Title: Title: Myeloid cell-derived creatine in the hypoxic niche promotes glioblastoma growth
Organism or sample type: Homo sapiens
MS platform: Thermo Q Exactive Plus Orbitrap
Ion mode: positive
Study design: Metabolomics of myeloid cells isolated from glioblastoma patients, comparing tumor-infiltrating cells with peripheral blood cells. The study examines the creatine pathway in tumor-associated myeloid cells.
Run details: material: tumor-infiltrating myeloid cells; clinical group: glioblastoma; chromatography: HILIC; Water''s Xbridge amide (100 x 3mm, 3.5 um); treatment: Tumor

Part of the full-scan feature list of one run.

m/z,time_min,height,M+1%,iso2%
447.3465,7.31,2.7e4,-,-
322.7353,7.31,2.6e4,-,-
293.8240,7.31,2.5e4,-,-
185.1284,7.31,2.5e4,-,-
141.0061,7.31,2.2e4,-,-
146.0188,7.35,1.6e5,-,-
155.1178,7.35,8.5e4,-,-
134.1175,7.35,8.4e4,-,-
202.9692,7.35,7.5e4,-,-
233.8678,7.35,6.7e4,-,-
230.9166,7.35,5.7e4,-,-
215.8971,7.35,3.2e4,-,-
326.7302,7.35,3.1e4,-,-
235.8654,7.35,3.0e4,-,-
340.7069,7.35,2.9e4,-,-
265.8198,7.35,2.8e4,-,-
309.7982,7.35,2.6e4,-,-
342.7042,7.35,2.6e4,-,-
263.8226,7.35,2.5e4,-,-
444.3312,7.35,2.4e4,-,-
398.6652,7.35,2.3e4,-,-
124.0757,7.35,2.2e4,-,-
120.9662,7.38,3.7e5,-,-
96.9218,7.38,3.5e5,-,-
138.9382,7.38,8.4e4,-,-
172.8515,7.38,6.4e4,-,-
270.1547,7.38,5.3e4,-,-
218.9432,7.38,5.2e4,-,-
186.9953,7.38,4.6e4,-,-
116.8908,7.38,3.5e4,-,-
186.8282,7.38,3.4e4,-,-
122.9643,7.38,3.3e4,-,-
138.9065,7.38,2.6e4,-,-
204.0158,7.38,1.9e4,-,-
324.1581,7.38,1.9e4,-,-
68.0451,7.38,1.5e4,-,-
247.1666,7.41,1.8e5,15,-
275.1099,7.41,1.5e5,-,-
85.0760,7.41,6.2e4,-,-
144.9821,7.41,4.9e4,-,-
